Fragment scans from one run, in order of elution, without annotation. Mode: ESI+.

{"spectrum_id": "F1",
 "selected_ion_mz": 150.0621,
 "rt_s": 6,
 "ions": [[77.038, 22], [81.034, 8], [95.051, 7], [105.034, 100], [106.038, 9], [116.929, 5], [150.063, 6]]}

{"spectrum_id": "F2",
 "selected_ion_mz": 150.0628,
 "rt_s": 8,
 "ions": [[77.039, 22], [95.049, 11], [105.033, 100], [106.037, 4]]}

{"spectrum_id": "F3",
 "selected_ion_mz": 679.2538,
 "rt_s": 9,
 "ions": [[233.073, 4], [337.103, 50], [338.109, 10], [365.135, 100], [366.138, 13], [622.025, 6]]}

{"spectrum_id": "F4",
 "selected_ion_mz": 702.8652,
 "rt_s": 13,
 "ions": [[90.977, 8], [158.964, 24], [226.951, 100], [227.955, 4], [294.940, 3], [362.926, 9], [644.010, 17]]}

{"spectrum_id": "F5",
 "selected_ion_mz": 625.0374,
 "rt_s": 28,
 "ions": [[477.989, 5], [540.006, 11], [558.016, 4], [622.029, 100], [623.031, 19]]}

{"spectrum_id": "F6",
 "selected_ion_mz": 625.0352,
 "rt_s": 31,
 "ions": [[477.989, 5], [540.006, 11], [558.016, 4], [622.029, 100], [623.032, 20]]}

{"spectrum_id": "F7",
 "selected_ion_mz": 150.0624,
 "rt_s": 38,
 "ions": [[77.039, 27], [95.047, 10], [99.005, 4], [105.033, 100], [106.036, 11], [116.930, 4]]}

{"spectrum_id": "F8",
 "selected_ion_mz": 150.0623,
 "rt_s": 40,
 "ions": [[77.039, 27], [88.013, 5], [95.052, 9], [105.033, 100], [106.037, 13], [110.976, 6], [122.020, 6]]}

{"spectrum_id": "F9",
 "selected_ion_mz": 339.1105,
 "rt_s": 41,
 "ions": [[105.033, 13], [131.002, 5], [137.131, 4], [163.076, 10], [215.019, 5], [337.104, 100]]}

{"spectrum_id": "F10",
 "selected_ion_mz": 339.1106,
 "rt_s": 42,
 "ions": [[105.032, 26], [179.002, 9], [197.009, 9], [215.023, 9], [274.892, 5], [337.103, 100]]}

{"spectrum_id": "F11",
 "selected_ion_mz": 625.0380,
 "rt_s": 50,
 "ions": [[477.989, 5], [540.006, 11], [558.015, 4], [622.029, 100], [623.032, 19]]}

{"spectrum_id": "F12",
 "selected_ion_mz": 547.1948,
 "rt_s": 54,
 "ions": [[233.077, 16], [234.079, 3], [337.104, 100], [338.111, 13], [494.006, 3]]}

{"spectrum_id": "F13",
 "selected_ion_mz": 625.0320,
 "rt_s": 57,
 "ions": [[477.989, 4], [540.005, 12], [558.017, 4], [622.029, 100], [623.032, 20]]}

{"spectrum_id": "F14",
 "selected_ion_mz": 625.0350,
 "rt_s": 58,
 "ions": [[477.989, 5], [540.006, 13], [558.016, 4], [622.029, 100], [623.032, 20]]}

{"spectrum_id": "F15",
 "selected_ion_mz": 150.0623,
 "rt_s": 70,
 "ions": [[77.040, 13], [81.034, 6], [90.905, 5], [95.050, 9], [99.002, 6], [105.034, 100], [106.038, 5]]}

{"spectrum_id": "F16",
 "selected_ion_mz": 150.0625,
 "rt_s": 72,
 "ions": [[77.038, 18], [88.014, 4], [95.049, 14], [105.033, 100], [106.036, 7]]}

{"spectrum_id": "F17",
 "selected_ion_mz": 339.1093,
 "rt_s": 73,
 "ions": [[105.033, 19], [163.075, 9], [197.011, 9], [233.078, 5], [283.026, 5], [337.105, 100]]}

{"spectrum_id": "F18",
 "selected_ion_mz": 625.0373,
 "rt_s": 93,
 "ions": [[477.989, 5], [540.006, 11], [558.017, 4], [622.029, 100], [623.032, 20]]}

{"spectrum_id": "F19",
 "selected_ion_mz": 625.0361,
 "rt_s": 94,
 "ions": [[477.989, 5], [540.006, 11], [558.017, 4], [622.029, 100], [623.032, 20]]}

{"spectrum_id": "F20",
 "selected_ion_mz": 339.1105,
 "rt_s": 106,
 "ions": [[105.034, 22], [197.014, 6], [285.066, 7], [337.102, 100], [339.109, 9]]}

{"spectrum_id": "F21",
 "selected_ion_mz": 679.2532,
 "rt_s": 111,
 "ions": [[337.102, 51], [338.106, 8], [339.102, 5], [365.136, 100], [366.135, 22], [622.037, 12]]}

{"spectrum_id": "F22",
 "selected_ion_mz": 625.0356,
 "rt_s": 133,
 "ions": [[477.990, 5], [540.006, 12], [558.016, 4], [622.029, 100], [623.032, 20]]}

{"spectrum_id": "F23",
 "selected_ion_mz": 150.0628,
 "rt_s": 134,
 "ions": [[77.039, 20], [95.049, 5], [99.002, 3], [105.033, 100], [106.036, 11]]}

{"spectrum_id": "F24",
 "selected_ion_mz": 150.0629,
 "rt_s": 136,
 "ions": [[77.040, 17], [95.049, 7], [99.004, 6], [105.034, 100], [106.037, 8], [120.079, 5]]}

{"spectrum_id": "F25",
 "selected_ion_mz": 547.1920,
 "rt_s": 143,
 "ions": [[233.077, 14], [337.105, 100], [338.107, 20]]}

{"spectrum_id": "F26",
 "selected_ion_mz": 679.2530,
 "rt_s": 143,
 "ions": [[337.104, 50], [338.109, 5], [365.135, 100], [366.137, 22], [622.025, 9]]}

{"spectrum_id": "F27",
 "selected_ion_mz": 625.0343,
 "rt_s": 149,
 "ions": [[477.989, 5], [540.006, 12], [558.017, 4], [622.029, 100], [623.032, 19]]}

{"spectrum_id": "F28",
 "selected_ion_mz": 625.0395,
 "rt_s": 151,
 "ions": [[477.989, 5], [540.006, 12], [558.018, 4], [622.029, 100], [623.031, 20]]}

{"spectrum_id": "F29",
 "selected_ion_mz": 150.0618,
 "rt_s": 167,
 "ions": [[77.039, 16], [105.034, 100], [106.036, 8], [116.937, 4], [150.061, 6]]}

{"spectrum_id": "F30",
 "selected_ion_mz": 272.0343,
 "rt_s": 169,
 "ions": [[65.039, 5], [92.050, 42], [93.052, 4], [108.044, 100], [109.046, 7], [110.060, 4], [116.028, 11], [156.010, 76], [157.013, 6], [158.008, 5]]}

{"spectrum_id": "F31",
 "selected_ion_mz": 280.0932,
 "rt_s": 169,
 "ions": [[92.050, 29], [93.055, 3], [95.060, 5], [108.044, 64], [109.047, 4], [110.060, 3], [122.071, 9], [123.078, 4], [124.087, 100], [125.089, 8], [156.011, 45], [157.014, 3], [186.033, 35], [204.043, 49], [205.045, 4], [213.112, 20], [214.116, 3]]}

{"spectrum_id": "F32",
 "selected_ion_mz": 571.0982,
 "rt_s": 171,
 "ions": [[293.012, 18], [301.073, 100], [302.074, 16], [303.070, 7]]}

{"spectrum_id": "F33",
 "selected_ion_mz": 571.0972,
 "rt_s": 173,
 "ions": [[233.081, 9], [261.107, 7], [293.010, 10], [301.072, 100], [302.073, 23], [303.069, 8], [326.987, 9], [337.104, 18], [362.999, 10], [365.135, 31], [371.071, 7], [399.128, 5]]}

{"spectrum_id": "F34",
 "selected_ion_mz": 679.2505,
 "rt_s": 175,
 "ions": [[337.104, 77], [338.113, 18], [339.102, 6], [365.135, 100], [366.139, 25], [407.051, 5], [622.029, 8]]}

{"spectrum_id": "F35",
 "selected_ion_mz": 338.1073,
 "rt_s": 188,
 "ions": [[105.030, 18], [149.012, 32], [160.990, 23], [178.999, 21], [197.011, 37], [338.111, 100]]}

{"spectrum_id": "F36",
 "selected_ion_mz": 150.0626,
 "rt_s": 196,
 "ions": [[77.039, 14], [95.049, 5], [105.034, 100], [106.038, 9]]}

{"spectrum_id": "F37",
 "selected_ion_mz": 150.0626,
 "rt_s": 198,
 "ions": [[77.039, 27], [91.052, 4], [105.034, 100], [106.038, 11], [150.061, 4]]}

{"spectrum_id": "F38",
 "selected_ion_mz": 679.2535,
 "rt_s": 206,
 "ions": [[337.103, 47], [365.135, 100], [366.138, 22], [622.032, 5]]}

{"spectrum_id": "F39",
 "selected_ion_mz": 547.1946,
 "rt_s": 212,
 "ions": [[233.079, 14], [238.085, 4], [270.109, 8], [337.103, 100], [338.108, 18]]}

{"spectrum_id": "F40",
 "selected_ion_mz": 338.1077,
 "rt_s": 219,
 "ions": [[80.948, 17], [156.978, 17], [165.052, 19], [179.001, 15], [188.961, 15], [197.012, 30], [215.023, 18], [220.986, 16], [290.146, 15], [338.109, 100]]}

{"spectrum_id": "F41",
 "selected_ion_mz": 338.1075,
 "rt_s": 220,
 "ions": [[179.003, 38], [208.973, 15], [215.022, 32], [267.053, 15], [338.107, 100]]}

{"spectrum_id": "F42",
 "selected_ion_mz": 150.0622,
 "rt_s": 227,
 "ions": [[77.040, 20], [80.991, 4], [95.049, 9], [105.034, 100], [106.042, 8]]}

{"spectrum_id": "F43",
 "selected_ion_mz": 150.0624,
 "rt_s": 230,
 "ions": [[77.039, 19], [92.900, 6], [95.050, 18], [105.033, 100], [106.037, 12]]}

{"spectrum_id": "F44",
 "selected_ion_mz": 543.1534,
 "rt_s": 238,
 "ions": [[233.078, 18], [234.079, 4], [333.062, 100], [334.062, 18], [335.060, 3], [337.105, 21], [385.055, 6]]}

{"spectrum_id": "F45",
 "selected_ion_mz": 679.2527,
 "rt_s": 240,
 "ions": [[105.032, 4], [337.104, 61], [338.104, 8], [339.113, 7], [365.135, 100], [366.137, 21], [407.054, 5], [622.031, 5]]}

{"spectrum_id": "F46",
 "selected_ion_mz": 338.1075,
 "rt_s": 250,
 "ions": [[131.003, 39], [149.013, 29], [160.991, 20], [179.000, 28], [197.012, 32], [198.923, 23], [215.019, 19], [338.106, 100]]}

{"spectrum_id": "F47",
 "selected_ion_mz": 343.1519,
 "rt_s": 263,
 "ions": [[105.033, 100], [106.037, 14], [160.988, 10], [163.074, 69], [164.077, 10], [179.001, 6], [197.014, 4], [215.020, 6], [245.069, 4]]}

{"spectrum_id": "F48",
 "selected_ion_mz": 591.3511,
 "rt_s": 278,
 "ions": [[233.132, 14], [234.136, 3], [278.189, 100], [279.193, 20]]}

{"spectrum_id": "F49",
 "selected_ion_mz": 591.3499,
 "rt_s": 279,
 "ions": [[91.054, 3], [105.069, 3], [233.133, 12], [278.189, 100], [279.193, 19]]}

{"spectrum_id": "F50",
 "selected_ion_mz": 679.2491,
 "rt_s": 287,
 "ions": [[337.106, 36], [338.109, 11], [365.134, 100], [366.139, 16], [367.144, 5], [622.039, 8]]}

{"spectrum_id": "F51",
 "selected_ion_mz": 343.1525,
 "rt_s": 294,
 "ions": [[105.033, 100], [106.038, 6], [131.002, 5], [151.980, 4], [160.988, 5], [163.075, 73], [164.079, 5], [167.022, 4], [179.001, 13], [197.014, 9]]}

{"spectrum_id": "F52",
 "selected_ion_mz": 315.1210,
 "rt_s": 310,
 "ions": [[105.033, 47], [149.059, 100], [150.063, 12]]}

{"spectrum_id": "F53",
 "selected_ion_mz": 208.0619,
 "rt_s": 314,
 "ions": [[77.039, 11], [84.959, 18], [105.033, 100], [131.004, 23], [149.011, 11], [149.059, 29], [184.111, 64]]}

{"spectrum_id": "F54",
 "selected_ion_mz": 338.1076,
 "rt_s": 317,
 "ions": [[160.991, 23], [215.022, 57], [245.117, 19], [268.963, 21], [338.109, 100]]}

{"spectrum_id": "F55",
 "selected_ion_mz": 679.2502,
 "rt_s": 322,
 "ions": [[233.075, 5], [337.102, 41], [338.104, 19], [365.135, 100], [366.136, 18], [622.045, 8]]}

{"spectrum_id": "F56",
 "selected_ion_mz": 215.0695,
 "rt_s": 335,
 "ions": [[97.991, 9], [123.083, 7], [156.082, 9], [160.990, 10], [184.111, 100], [185.114, 13], [212.106, 88], [213.109, 8]]}

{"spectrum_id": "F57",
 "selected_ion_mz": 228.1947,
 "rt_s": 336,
 "ions": [[82.981, 6], [85.000, 6], [97.990, 18], [98.986, 5], [116.003, 5], [184.112, 74], [185.116, 14], [190.049, 9], [196.111, 11], [204.063, 7], [212.107, 100], [213.109, 18]]}

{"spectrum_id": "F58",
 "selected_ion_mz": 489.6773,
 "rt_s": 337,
 "ions": [[268.096, 41], [269.100, 7], [305.080, 8], [314.086, 27], [316.085, 4], [319.096, 19], [328.101, 52], [329.104, 5], [333.112, 46], [334.108, 6], [342.116, 100], [343.119, 11], [370.096, 4], [388.107, 8], [489.676, 7]]}

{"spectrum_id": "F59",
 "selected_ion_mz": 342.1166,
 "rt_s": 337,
 "ions": [[105.033, 11], [163.075, 8], [184.111, 5], [212.106, 6], [258.081, 4], [268.096, 100], [269.098, 17], [276.090, 7], [280.065, 4], [286.106, 3], [294.100, 5], [298.074, 5], [305.079, 4], [314.085, 14], [316.083, 11], [319.098, 4], [328.098, 15], [334.099, 12], [342.116, 8]]}

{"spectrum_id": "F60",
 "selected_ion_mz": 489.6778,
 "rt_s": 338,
 "ions": [[268.096, 52], [269.100, 10], [276.090, 4], [298.075, 4], [305.081, 9], [314.086, 35], [315.089, 3], [316.085, 6], [319.096, 20], [328.101, 59], [329.103, 6], [333.112, 43], [334.105, 7], [342.117, 100], [343.119, 12], [360.076, 3], [370.096, 5], [388.106, 10], [489.677, 6]]}

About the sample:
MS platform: maXis
Run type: pooled QC
Project: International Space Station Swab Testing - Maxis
